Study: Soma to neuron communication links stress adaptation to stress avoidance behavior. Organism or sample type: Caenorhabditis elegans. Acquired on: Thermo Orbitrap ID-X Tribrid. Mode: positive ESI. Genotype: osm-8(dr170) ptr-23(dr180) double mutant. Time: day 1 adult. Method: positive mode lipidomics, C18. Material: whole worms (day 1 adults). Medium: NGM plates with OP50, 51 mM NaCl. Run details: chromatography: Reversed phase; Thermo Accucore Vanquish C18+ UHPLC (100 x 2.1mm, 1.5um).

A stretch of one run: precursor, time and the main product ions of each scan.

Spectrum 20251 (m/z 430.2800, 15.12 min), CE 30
88.112 (100), 103.967 (29), 119.021 (32), 130.726 (36), 164.470 (31)

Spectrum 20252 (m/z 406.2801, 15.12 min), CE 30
88.112 (100), 171.829 (60), 342.910 (72), 398.699 (69)

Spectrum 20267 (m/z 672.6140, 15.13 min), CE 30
89.060 (44), 95.086 (33), 109.101 (47), 111.117 (39), 113.060 (100), 133.086 (43), 353.303 (35)

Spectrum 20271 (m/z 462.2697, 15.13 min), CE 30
88.112 (100), 102.128 (79), 141.092 (64), 161.034 (72), 211.084 (52)

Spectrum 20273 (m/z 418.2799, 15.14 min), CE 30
88.112 (100), 97.065 (47), 113.415 (34), 126.295 (35)

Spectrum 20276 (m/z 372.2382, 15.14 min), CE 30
59.061 (50), 88.112 (100), 123.855 (32), 356.361 (32)

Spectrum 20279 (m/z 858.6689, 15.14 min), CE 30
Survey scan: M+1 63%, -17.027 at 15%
100.976 (8), 184.073 (100), 445.707 (8), 548.324 (8), 776.251 (12)

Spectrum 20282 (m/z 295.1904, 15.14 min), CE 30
94.099 (78), 103.126 (100), 291.085 (76)

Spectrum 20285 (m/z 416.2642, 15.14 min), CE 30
56.074 (35), 56.986 (40), 59.060 (63), 88.112 (100), 88.947 (39)

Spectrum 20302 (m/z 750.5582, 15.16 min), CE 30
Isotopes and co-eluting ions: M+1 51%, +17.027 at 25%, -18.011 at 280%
88.112 (100), 161.797 (3), 227.101 (3), 269.974 (3)

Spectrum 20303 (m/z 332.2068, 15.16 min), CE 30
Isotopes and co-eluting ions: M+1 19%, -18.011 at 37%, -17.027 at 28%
68.147 (50), 88.112 (100), 124.476 (47), 156.526 (46), 201.991 (50)

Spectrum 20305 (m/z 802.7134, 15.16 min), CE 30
86.096 (3), 97.101 (3), 111.117 (2), 113.060 (5), 131.070 (3), 184.073 (100), 185.077 (24), 186.077 (9)

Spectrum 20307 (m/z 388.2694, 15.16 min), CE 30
82.089 (21), 88.112 (100), 106.521 (15), 108.989 (17), 130.181 (16), 143.722 (18)

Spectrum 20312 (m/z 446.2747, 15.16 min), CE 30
50.811 (29), 65.563 (25), 76.441 (28), 88.112 (100), 110.396 (23), 130.220 (26), 214.871 (28), 311.518 (26)

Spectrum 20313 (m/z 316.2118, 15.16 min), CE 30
199.726 (100), 316.210 (90)

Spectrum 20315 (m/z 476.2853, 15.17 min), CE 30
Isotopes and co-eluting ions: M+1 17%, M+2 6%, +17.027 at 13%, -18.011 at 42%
59.060 (100), 67.017 (69), 88.112 (96), 361.044 (65), 428.166 (62)

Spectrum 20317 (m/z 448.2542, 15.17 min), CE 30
88.112 (100), 107.824 (16)

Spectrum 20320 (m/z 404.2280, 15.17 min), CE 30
58.194 (32), 62.184 (27), 88.112 (100), 95.427 (30), 119.482 (30), 218.295 (37), 243.991 (33), 295.989 (38)

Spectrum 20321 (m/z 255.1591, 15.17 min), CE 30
111.044 (100), 117.884 (89), 123.080 (98), 155.900 (86), 185.141 (98)

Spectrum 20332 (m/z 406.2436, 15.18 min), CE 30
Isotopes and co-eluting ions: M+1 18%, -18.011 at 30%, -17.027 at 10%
88.112 (100), 349.532 (48)

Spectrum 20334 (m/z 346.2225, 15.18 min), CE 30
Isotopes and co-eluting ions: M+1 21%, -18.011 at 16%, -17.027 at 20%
74.097 (92), 88.112 (100), 120.095 (76), 219.857 (81)

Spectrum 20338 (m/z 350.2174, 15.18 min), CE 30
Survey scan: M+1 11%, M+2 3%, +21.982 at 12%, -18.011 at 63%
63.157 (100), 259.470 (99), 263.306 (79), 333.952 (91)

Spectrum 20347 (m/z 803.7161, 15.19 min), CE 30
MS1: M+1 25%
86.122 (7), 97.102 (7), 113.059 (8), 184.073 (100), 185.077 (28), 235.183 (7), 257.105 (7), 470.248 (8)

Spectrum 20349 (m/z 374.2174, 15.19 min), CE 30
59.060 (40), 74.096 (41), 88.112 (100), 169.086 (44)

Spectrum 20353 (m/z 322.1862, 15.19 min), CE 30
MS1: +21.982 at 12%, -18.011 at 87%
106.221 (85), 115.075 (100)

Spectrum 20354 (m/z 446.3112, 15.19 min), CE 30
59.060 (34), 88.112 (100), 102.127 (33), 166.037 (33), 369.674 (30)

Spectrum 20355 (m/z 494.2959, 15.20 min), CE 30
311.295 (100), 367.949 (68)

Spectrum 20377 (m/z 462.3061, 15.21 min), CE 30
59.060 (49), 71.070 (42), 88.112 (100), 102.128 (54)

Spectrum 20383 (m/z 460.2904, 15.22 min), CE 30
88.112 (81), 119.085 (100), 129.161 (34), 159.066 (99), 210.811 (34), 239.826 (35), 247.272 (37), 383.317 (84)

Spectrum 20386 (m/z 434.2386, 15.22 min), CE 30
52.686 (52), 88.112 (100), 97.064 (59), 110.528 (43), 117.182 (52), 138.932 (39)

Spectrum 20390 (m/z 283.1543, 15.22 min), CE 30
85.906 (74), 108.048 (64), 123.079 (100), 127.645 (78)

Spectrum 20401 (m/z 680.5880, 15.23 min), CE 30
95.864 (4), 134.089 (4), 135.872 (4), 307.260 (4), 495.266 (15), 544.958 (4), 551.329 (15), 607.392 (12), 680.586 (100)

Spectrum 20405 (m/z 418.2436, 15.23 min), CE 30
87.886 (45), 88.112 (100), 141.089 (50), 329.147 (45)

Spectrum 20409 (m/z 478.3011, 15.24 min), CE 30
88.112 (100), 162.812 (13), 248.974 (10), 443.041 (13)

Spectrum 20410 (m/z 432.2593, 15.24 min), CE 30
58.942 (26), 88.112 (100), 101.866 (26), 105.110 (25)

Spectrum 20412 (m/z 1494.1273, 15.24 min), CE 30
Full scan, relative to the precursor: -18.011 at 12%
184.073 (100), 361.273 (20), 601.557 (57), 628.574 (14)

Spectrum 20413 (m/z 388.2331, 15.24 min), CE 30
57.265 (36), 79.704 (28), 88.112 (100), 99.981 (27), 141.687 (36), 184.270 (32), 232.254 (30)

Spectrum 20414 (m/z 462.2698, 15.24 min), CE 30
54.972 (66), 63.021 (61), 88.112 (100), 113.059 (62), 434.292 (68)

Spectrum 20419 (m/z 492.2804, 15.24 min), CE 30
59.060 (28), 88.112 (26), 102.128 (100), 141.918 (27), 272.291 (25), 439.514 (27)

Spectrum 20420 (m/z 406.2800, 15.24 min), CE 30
97.064 (84), 117.042 (100), 261.207 (87), 333.273 (80), 398.296 (92)

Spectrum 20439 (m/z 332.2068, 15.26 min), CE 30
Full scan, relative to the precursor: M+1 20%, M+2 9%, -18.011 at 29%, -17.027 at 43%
56.551 (77), 57.637 (100), 59.199 (82), 68.056 (97), 120.063 (79), 169.086 (81), 178.595 (76)

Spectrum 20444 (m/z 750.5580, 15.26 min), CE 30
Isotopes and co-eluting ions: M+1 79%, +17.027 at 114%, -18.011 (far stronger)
88.112 (100), 92.847 (8), 103.091 (9), 205.099 (8)

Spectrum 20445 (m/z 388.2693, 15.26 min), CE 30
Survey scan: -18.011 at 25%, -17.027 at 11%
59.060 (38), 71.552 (41), 74.466 (36), 82.613 (35), 88.112 (100), 96.334 (35), 135.608 (38), 351.316 (45)

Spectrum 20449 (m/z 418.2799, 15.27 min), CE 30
54.063 (65), 84.905 (69), 102.718 (85), 111.673 (85), 158.564 (77), 278.605 (100), 405.431 (78)

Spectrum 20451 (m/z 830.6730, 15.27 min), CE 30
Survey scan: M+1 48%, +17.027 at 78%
184.073 (100), 425.954 (7), 457.339 (7), 475.920 (6)

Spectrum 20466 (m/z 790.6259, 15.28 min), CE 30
86.096 (3), 184.073 (100), 185.077 (12)

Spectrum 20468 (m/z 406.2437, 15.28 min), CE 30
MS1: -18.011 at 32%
63.628 (88), 71.509 (97), 82.791 (98), 105.925 (90), 112.501 (100), 150.840 (86), 171.314 (97), 192.468 (91)

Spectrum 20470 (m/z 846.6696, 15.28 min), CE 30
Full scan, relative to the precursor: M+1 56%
184.073 (100), 788.614 (8)

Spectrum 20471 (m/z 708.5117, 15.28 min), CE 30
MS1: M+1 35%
453.394 (22), 495.268 (100), 551.328 (94), 607.392 (66), 663.450 (25)

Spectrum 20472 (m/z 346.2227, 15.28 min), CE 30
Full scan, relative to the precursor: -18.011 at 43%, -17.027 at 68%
51.710 (100), 62.803 (94), 105.139 (95), 188.952 (93)

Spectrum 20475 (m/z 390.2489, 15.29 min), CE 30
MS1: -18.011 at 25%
107.651 (10), 149.023 (100), 174.169 (9), 175.976 (9)

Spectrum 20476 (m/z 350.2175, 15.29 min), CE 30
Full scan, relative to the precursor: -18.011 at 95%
59.977 (100), 64.272 (91), 67.431 (76), 79.411 (80), 87.396 (79), 90.587 (82), 102.186 (99), 194.935 (84), 254.730 (89)

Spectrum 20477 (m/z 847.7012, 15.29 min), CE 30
184.073 (100), 185.077 (7), 619.550 (2), 789.624 (6)

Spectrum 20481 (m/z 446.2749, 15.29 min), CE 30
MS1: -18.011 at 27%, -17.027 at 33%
55.437 (65), 56.999 (70), 65.523 (63), 72.194 (71), 88.112 (100), 112.260 (65)

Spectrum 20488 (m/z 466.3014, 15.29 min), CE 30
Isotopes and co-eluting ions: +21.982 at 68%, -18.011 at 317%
66.036 (78), 126.217 (86), 129.460 (81), 165.445 (100), 188.981 (85), 352.445 (98), 375.723 (80)

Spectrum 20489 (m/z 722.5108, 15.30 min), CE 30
113.646 (80), 133.939 (80), 135.711 (71), 317.761 (78), 319.637 (78), 581.543 (100)

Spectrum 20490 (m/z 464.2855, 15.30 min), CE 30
71.233 (87), 86.662 (80), 96.647 (81), 178.482 (82), 374.464 (100)

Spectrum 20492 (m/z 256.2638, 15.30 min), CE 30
61.696 (15), 61.700 (16), 100.109 (16), 116.453 (15), 126.222 (15), 132.702 (16), 185.461 (18), 256.264 (100)

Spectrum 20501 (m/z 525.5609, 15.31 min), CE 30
89.060 (79), 119.289 (40), 133.086 (100), 138.528 (38), 275.657 (47)

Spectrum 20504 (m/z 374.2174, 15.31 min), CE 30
112.968 (97), 135.933 (94), 138.999 (86), 330.723 (100)

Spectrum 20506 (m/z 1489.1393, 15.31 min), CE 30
184.074 (10), 254.892 (3), 267.270 (3), 325.276 (3), 589.559 (5), 590.563 (7), 591.535 (77), 592.539 (3), 617.551 (100), 618.553 (16)

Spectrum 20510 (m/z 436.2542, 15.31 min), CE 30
54.074 (43), 80.923 (42), 149.023 (100), 304.070 (41)

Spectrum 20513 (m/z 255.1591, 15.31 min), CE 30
103.985 (90), 135.114 (93), 219.208 (100), 238.874 (78)

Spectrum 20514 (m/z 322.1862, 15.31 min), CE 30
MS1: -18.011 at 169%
54.441 (81), 60.139 (100), 85.292 (78), 87.405 (87), 249.606 (86)

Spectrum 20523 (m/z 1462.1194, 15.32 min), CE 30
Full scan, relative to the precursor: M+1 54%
162.126 (14), 208.021 (11), 233.795 (12), 563.541 (22), 589.558 (31), 590.565 (21), 591.536 (100), 592.532 (30), 617.545 (19), 618.561 (22)

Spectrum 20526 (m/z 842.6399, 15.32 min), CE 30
106.829 (40), 124.490 (37), 194.690 (45), 228.521 (43), 337.277 (100), 606.051 (49)

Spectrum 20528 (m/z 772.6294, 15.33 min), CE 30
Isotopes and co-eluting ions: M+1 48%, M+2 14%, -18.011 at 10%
86.096 (3), 184.073 (100), 185.077 (3), 238.253 (9), 250.253 (48), 268.263 (5), 562.555 (3), 574.556 (12), 576.570 (3), 592.565 (5)

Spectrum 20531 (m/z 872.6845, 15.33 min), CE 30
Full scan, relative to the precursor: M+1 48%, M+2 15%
184.073 (100), 227.638 (3), 689.551 (7), 814.626 (8)

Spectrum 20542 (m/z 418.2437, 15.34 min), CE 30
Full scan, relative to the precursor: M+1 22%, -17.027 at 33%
51.057 (77), 191.877 (92), 251.867 (100), 378.906 (89), 408.256 (92)

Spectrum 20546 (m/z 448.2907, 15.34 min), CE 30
55.981 (78), 88.112 (100), 96.907 (92), 178.914 (92), 359.100 (91)

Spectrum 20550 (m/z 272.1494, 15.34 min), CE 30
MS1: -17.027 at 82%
51.467 (80), 115.413 (100), 171.410 (78)

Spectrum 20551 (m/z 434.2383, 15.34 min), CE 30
52.018 (100), 105.027 (91), 160.970 (95), 250.244 (87)

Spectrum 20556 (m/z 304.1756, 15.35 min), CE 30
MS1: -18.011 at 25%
54.121 (93), 80.184 (100), 290.947 (94)

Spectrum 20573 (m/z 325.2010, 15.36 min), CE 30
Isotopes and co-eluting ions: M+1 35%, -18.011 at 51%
81.457 (100), 266.867 (90)

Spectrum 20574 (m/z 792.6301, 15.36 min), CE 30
86.096 (4), 125.000 (2), 184.073 (100), 185.077 (35), 186.078 (22), 187.081 (3)

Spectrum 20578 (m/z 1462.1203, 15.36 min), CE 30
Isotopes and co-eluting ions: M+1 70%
184.073 (8), 215.124 (4), 255.250 (4), 460.311 (4), 591.535 (100), 592.537 (6)

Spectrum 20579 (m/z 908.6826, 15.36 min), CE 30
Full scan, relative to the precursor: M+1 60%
99.045 (8), 121.627 (8), 155.221 (9), 184.073 (100), 471.153 (9)

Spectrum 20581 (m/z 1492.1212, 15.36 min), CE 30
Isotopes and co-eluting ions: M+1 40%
184.073 (100), 346.008 (5), 510.361 (4), 618.548 (7), 619.552 (5)

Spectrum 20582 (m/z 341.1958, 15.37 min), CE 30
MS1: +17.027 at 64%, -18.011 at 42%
50.325 (100), 88.002 (94), 123.811 (88), 332.814 (93)

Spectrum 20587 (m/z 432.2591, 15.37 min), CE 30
88.112 (100), 93.947 (54), 276.056 (41), 359.736 (45)

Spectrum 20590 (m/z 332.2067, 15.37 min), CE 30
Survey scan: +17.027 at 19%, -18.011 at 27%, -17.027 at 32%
56.037 (82), 66.753 (70), 169.086 (87), 196.481 (74), 247.049 (100), 285.666 (76)

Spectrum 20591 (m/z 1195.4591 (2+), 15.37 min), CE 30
184.073 (100), 262.486 (12), 672.275 (11), 708.236 (11), 752.558 (16), 811.622 (20), 1581.153 (12)

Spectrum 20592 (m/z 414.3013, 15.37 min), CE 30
290.901 (94), 372.682 (100)

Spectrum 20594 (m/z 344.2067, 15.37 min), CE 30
76.944 (100), 80.091 (100), 88.112 (92), 89.059 (97), 210.775 (100)

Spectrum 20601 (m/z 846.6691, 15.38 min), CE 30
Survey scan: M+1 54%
184.073 (100), 788.618 (8)

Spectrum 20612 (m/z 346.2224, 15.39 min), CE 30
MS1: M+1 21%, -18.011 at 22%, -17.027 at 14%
68.982 (100), 97.065 (91), 182.030 (81), 340.103 (77), 340.407 (82)

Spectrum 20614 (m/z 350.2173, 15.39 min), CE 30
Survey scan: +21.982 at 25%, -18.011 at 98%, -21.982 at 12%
60.862 (85), 72.963 (83), 88.596 (100), 222.302 (80), 316.984 (87)

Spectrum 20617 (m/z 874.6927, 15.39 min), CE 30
184.074 (100), 520.669 (25), 607.098 (27), 761.648 (26)

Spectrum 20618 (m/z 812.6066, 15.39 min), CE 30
86.096 (22), 146.982 (36), 184.074 (14), 606.549 (5), 607.564 (6), 628.562 (53), 629.566 (100), 643.566 (6), 752.555 (33), 753.557 (74)

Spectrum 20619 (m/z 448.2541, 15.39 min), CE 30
59.354 (33), 62.953 (38), 71.541 (46), 83.288 (40), 88.112 (100), 98.556 (35), 99.670 (35), 109.572 (34), 165.495 (35)

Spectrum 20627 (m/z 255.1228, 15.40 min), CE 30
51.756 (88), 51.899 (95), 75.887 (100), 116.803 (98), 123.299 (87), 176.568 (92)

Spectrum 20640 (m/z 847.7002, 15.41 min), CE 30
184.073 (100), 185.076 (9), 789.623 (6)

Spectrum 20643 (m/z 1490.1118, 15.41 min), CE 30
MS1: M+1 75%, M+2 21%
184.073 (100), 222.008 (22), 250.081 (21), 591.538 (61), 617.552 (99)

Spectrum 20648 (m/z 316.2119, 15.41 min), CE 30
62.560 (68), 64.706 (74), 82.547 (87), 102.091 (100), 111.044 (89), 111.707 (83), 121.481 (65), 316.214 (100)

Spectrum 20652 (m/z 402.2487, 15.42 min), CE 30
65.623 (47), 72.564 (46), 86.405 (47), 88.112 (100), 114.048 (54)

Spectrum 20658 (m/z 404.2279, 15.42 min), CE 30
54.057 (55), 59.061 (50), 66.024 (45), 88.112 (100)

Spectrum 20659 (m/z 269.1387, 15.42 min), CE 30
54.240 (66), 96.363 (90), 104.993 (100), 163.845 (81)

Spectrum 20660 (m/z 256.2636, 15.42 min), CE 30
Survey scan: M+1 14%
111.044 (18), 118.096 (17), 256.263 (100)

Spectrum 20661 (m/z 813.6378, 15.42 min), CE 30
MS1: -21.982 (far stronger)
86.096 (5), 146.982 (2), 184.073 (100), 629.567 (4), 630.570 (7), 753.556 (3), 754.560 (7), 813.637 (2)

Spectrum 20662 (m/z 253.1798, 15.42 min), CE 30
55.599 (77), 67.451 (75), 167.422 (86), 183.029 (100), 215.349 (93)

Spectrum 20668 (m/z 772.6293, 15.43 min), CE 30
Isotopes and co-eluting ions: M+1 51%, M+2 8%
86.096 (2), 184.073 (100), 185.077 (3), 250.254 (8), 631.556 (3)

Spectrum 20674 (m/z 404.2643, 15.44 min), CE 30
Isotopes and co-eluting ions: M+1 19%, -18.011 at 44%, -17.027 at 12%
74.096 (33), 88.112 (100), 137.098 (28), 208.147 (28)

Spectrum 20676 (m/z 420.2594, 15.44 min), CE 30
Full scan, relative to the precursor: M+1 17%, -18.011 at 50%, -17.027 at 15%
50.942 (93), 59.060 (100), 120.049 (89), 208.195 (82), 305.206 (92)

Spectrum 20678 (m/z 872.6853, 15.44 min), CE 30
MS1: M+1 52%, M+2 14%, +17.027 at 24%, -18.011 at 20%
146.984 (11), 184.073 (100), 399.479 (8), 689.553 (10)

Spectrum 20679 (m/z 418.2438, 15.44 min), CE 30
59.060 (56), 59.933 (61), 74.096 (70), 88.112 (100), 100.982 (54), 112.864 (49)

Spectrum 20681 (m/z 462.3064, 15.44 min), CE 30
53.898 (45), 59.060 (57), 88.112 (100), 102.128 (76), 123.081 (47), 336.693 (54)

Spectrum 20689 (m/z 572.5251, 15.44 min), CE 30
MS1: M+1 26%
115.024 (94), 268.306 (86), 272.141 (100), 324.216 (87), 409.865 (95)

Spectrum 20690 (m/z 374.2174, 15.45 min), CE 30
74.096 (68), 88.112 (100), 89.285 (52), 110.355 (48), 343.923 (45)

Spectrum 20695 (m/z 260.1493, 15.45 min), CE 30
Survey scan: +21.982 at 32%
53.669 (82), 74.213 (79), 98.214 (77), 121.127 (72), 149.415 (100), 159.246 (76), 172.746 (86), 200.906 (83)

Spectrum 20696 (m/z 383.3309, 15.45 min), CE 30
54.211 (25), 89.537 (31), 217.302 (32), 383.330 (100)

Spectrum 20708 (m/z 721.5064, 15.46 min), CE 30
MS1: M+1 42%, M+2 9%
228.431 (12), 579.538 (29), 580.539 (100)

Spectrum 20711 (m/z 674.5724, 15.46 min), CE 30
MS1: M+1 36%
71.423 (79), 132.349 (78), 144.264 (98), 591.880 (100)

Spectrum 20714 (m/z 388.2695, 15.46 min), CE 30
55.624 (24), 88.112 (100), 109.833 (24), 235.014 (24)

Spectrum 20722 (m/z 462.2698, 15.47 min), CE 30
88.112 (100), 97.065 (53), 102.128 (66), 124.868 (49), 308.057 (53)

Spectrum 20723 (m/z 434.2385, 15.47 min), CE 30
59.060 (81), 70.018 (76), 88.112 (100), 97.065 (74), 102.127 (67), 111.911 (63)

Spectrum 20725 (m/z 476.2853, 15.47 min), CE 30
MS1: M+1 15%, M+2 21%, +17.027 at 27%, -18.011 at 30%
59.060 (66), 88.112 (100), 95.925 (58), 112.688 (54), 153.335 (52)

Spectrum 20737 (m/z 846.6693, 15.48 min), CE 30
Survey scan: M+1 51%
184.073 (100), 189.042 (3), 788.620 (6)

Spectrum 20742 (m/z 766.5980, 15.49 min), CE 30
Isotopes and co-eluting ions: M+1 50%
102.128 (100), 147.104 (52), 319.195 (89), 623.632 (53)
